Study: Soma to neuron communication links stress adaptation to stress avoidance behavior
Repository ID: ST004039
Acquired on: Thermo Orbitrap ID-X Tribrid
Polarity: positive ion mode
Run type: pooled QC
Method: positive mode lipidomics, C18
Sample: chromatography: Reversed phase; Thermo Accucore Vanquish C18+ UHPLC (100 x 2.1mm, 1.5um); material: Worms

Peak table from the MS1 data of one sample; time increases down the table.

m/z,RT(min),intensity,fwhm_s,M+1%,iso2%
656.3900,3.82,2.4e5,12,-,-
900.5587,3.82,2.3e5,49,-,-
536.3437,3.82,2.0e5,27,-,-
716.5514,3.82,2.0e5,8,-,-
719.4964,3.82,2.0e5,6,-,-
593.0494,3.82,1.9e5,12,-,-
898.5438,3.82,1.8e5,29,-,-
424.3632,3.82,1.5e5,14,-,-
412.3784,3.82,1.5e5,12,-,-
428.3732,3.84,1.5e6,8,26,-
688.4550,3.84,6.4e5,11,47,-
415.3204,3.84,4.7e5,6,-,-
427.2640,3.84,4.7e5,5,52,-
644.3918,3.84,4.4e5,9,-,-
356.3522,3.84,2.5e5,12,-,-
626.7222,3.84,2.3e5,12,-,-
423.3831,3.84,1.9e5,55,-,-
1023.1497,3.84,1.6e5,11,133,-
786.4913,3.84,1.6e5,44,-,-
712.4545,3.87,7.1e5,17,41,-
407.2554,3.87,5.5e5,8,-,-
876.5395,3.87,4.5e5,33,54,-
730.4651,3.87,4.0e5,9,49,-
354.3366,3.87,3.9e5,9,-,-
692.4493,3.87,3.3e5,11,-,-
672.5256,3.87,3.3e5,12,-,-
470.3239,3.87,2.3e5,6,-,-
706.4656,3.87,2.1e5,12,-,-
788.5066,3.87,2.0e5,24,-,-
800.5071,3.87,2.0e5,37,-,-
519.8271,3.87,1.9e5,9,-,-
917.5581,3.87,1.8e5,40,-,-
682.7700,3.87,1.5e5,9,95,-
856.5332,3.89,5.7e5,49,53,-
838.5227,3.89,4.4e5,27,58,-
704.4497,3.89,4.3e5,14,45,-
674.4391,3.89,4.2e5,27,-,-
796.9873,3.89,3.9e5,6,63,-
454.3889,3.89,3.9e5,8,-,-
938.5768,3.89,3.8e5,12,132,-
661.4270,3.89,3.8e5,15,-,-
826.5230,3.89,3.2e5,38,50,-
650.4395,3.89,2.8e5,12,-,-
299.2580,3.89,2.2e5,9,-,-
896.5620,3.89,2.2e5,37,-,-
816.5013,3.89,2.1e5,30,47,-
1069.6816,3.92,4.7e5,8,63,-
628.4994,3.92,4.6e5,9,-,-
535.3443,3.92,4.4e5,8,-,-
444.4046,3.92,3.8e5,9,-,-
888.5620,3.92,3.7e5,32,111,-
626.0534,3.92,3.1e5,12,-,-
794.4968,3.92,2.8e5,20,51,-
522.3178,3.92,1.8e5,9,-,-
854.0030,3.94,4.8e5,9,90,-
916.5547,3.94,3.3e5,43,-,-
803.9950,3.94,3.0e5,11,108,-
829.5419,3.94,2.9e5,40,-,-
569.6711,3.94,1.4e5,11,-,-
658.0914,3.97,6.1e5,8,-,-
584.4733,3.97,5.9e5,9,30,-
986.1316,3.97,4.8e5,8,146,-
858.5494,3.97,3.0e5,32,-,-
256.2634,3.97,2.3e5,90,-,-
1071.2066,3.97,2.3e5,11,-,-
536.1068,3.97,2.2e5,6,-,-
714.8077,3.97,1.9e5,8,-,-
714.1389,3.97,1.9e5,9,-,-
860.5443,3.97,1.6e5,18,67,85
764.4855,3.97,1.5e5,6,-,-
676.4181,3.99,6.9e5,14,38,-
714.4716,3.99,6.0e5,17,-,-
678.4346,3.99,3.6e5,6,-,-
592.3968,3.99,2.8e5,6,-,-
832.5121,3.99,2.7e5,14,-,-
554.1758,3.99,2.5e5,8,-,-
371.1011,3.99,1.9e5,6,-,-
762.4907,3.99,1.8e5,20,-,-
702.4703,3.99,1.5e5,14,-,-
660.4234,4.02,8.8e5,15,-,-
540.4470,4.02,6.0e5,12,29,-
326.3053,4.02,4.5e5,8,-,-
622.4080,4.02,4.2e5,11,-,-
508.3393,4.02,4.1e5,6,-,-
632.3918,4.02,3.6e5,8,27,-
512.4673,4.02,2.3e5,6,-,-
879.5587,4.02,1.5e5,32,-,-
550.3867,4.04,1.3e6,6,25,-
452.3136,4.04,5.9e5,6,-,-
353.3413,4.04,4.9e5,52,-,-
859.5528,4.04,1.9e5,58,-,-
790.5221,4.04,1.5e5,23,-,-
852.5381,4.07,1.1e6,29,54,-
726.4703,4.07,1.0e6,9,37,-
870.5487,4.07,1.0e6,71,-,-
715.4744,4.07,2.1e5,17,-,-
347.2944,4.07,2.0e5,6,-,-
566.3446,4.07,1.9e5,8,-,-
498.4516,4.07,1.7e5,55,-,-
559.3952,4.10,1.4e6,6,35,-
448.3632,4.10,1.3e6,8,29,-
951.1289,4.10,1.2e6,17,113,-
331.2056,4.10,1.1e6,8,-,-
634.4219,4.10,8.3e5,17,116,-
588.4470,4.10,8.3e5,6,36,-
501.3422,4.10,7.8e5,6,26,-
431.3366,4.10,6.5e5,8,-,-
441.3210,4.10,6.2e5,6,-,-
496.4208,4.10,6.1e5,11,27,-
814.5230,4.10,5.5e5,37,48,-
454.3297,4.10,4.7e5,6,-,-
830.5180,4.10,4.4e5,47,-,-
476.3945,4.10,4.3e5,8,-,-
381.2997,4.10,3.3e5,8,-,-
544.3844,4.10,3.2e5,6,-,-
384.3472,4.10,3.2e5,8,-,-
602.4626,4.10,3.0e5,6,-,-
476.0681,4.10,2.6e5,8,-,-
440.4097,4.10,2.6e5,14,-,-
816.5385,4.10,2.5e5,59,65,-
820.5127,4.10,2.5e5,29,61,-
574.4313,4.10,1.8e5,6,-,-
453.3185,4.12,1.3e6,8,18,-
578.0393,4.12,1.3e6,9,107,-
413.3260,4.12,9.4e5,8,27,-
868.0597,4.12,6.2e5,15,-,-
1069.6817,4.12,5.4e5,8,69,46
434.0321,4.12,4.1e5,12,-,-
476.3194,4.12,3.6e5,11,-,-
579.0425,4.12,3.5e5,8,-,-
878.5540,4.12,2.8e5,34,-,-
433.7813,4.12,2.7e5,15,49,-
442.3891,4.12,2.5e5,20,-,-
535.8458,4.12,2.5e5,5,-,-
770.4963,4.12,1.9e5,21,-,-
354.3447,4.12,1.5e5,43,-,-
700.4546,4.15,1.3e6,8,46,-
676.4546,4.15,8.9e5,12,43,-
452.3945,4.15,5.2e5,9,-,-
872.5635,4.15,5.0e5,49,47,-
728.4860,4.15,4.9e5,9,42,-
580.3598,4.15,2.4e5,8,-,-
367.2266,4.15,2.2e5,9,-,-
882.5480,4.15,1.6e5,34,58,-
862.5043,4.15,1.5e5,34,-,-
900.5342,4.17,9.6e5,6,58,-
508.3393,4.17,5.1e5,6,-,-
1133.7209,4.17,5.0e5,8,63,-
450.7710,4.17,4.1e5,8,49,-
567.3638,4.17,3.7e5,8,94,-
840.5166,4.20,1.4e6,9,56,-
509.3442,4.20,3.8e5,11,-,-
880.5083,4.20,2.6e5,9,53,-
1080.1660,4.20,2.3e5,15,-,-
738.4706,4.20,2.1e5,11,-,-
504.3894,4.20,2.1e5,18,-,-
720.4459,4.20,1.9e5,15,114,-
388.3421,4.20,1.8e5,6,-,-
750.4908,4.20,1.6e5,8,-,-
846.5490,4.22,3.9e5,49,56,-
408.3683,4.22,2.6e5,14,-,-
860.5648,4.22,2.4e5,15,52,-
395.3516,4.22,1.7e5,18,-,-
578.7082,4.25,8.4e5,6,-,-
778.5024,4.25,1.6e5,11,-,-
521.6570,4.27,7.2e5,6,114,-
702.4703,4.27,3.0e5,11,58,-
721.1150,4.27,2.0e5,11,-,-
804.5383,4.27,1.7e5,15,67,-
606.4122,4.27,1.5e5,6,-,-
480.3447,4.30,1.7e6,6,-,-
834.5277,4.30,7.6e5,26,49,-
538.3866,4.30,4.5e5,8,-,-
828.5385,4.30,4.3e5,38,-,-
606.3762,4.30,4.3e5,9,30,-
1080.6676,4.30,3.7e5,14,-,-
331.2057,4.30,2.3e5,6,-,-
758.4971,4.30,2.1e5,21,51,-
690.4704,4.30,2.0e5,14,-,-
841.5419,4.30,2.0e5,46,-,-
1081.1692,4.30,1.9e5,17,-,-
890.5160,4.30,1.7e5,18,53,-
938.5761,4.30,1.5e5,12,160,-
830.5540,4.32,4.8e5,21,51,-
816.5170,4.32,3.9e5,11,52,-
995.5926,4.32,3.2e5,6,78,-
842.5541,4.32,2.6e5,29,49,-
752.8183,4.32,2.4e5,6,-,-
1127.7213,4.32,2.0e5,8,158,-
792.5380,4.32,2.0e5,17,51,-
718.4651,4.32,1.8e5,14,-,-
664.3985,4.32,1.8e5,11,-,-
606.9014,4.32,1.7e5,11,-,-
1030.1575,4.32,1.6e5,18,131,-
815.5626,4.32,1.6e5,15,-,-
796.5119,4.35,6.1e5,14,45,-
752.4847,4.35,4.5e5,12,-,-
398.3991,4.35,4.5e5,6,-,-
340.3937,4.35,3.2e5,8,-,-
431.3841,4.35,2.2e5,49,-,-
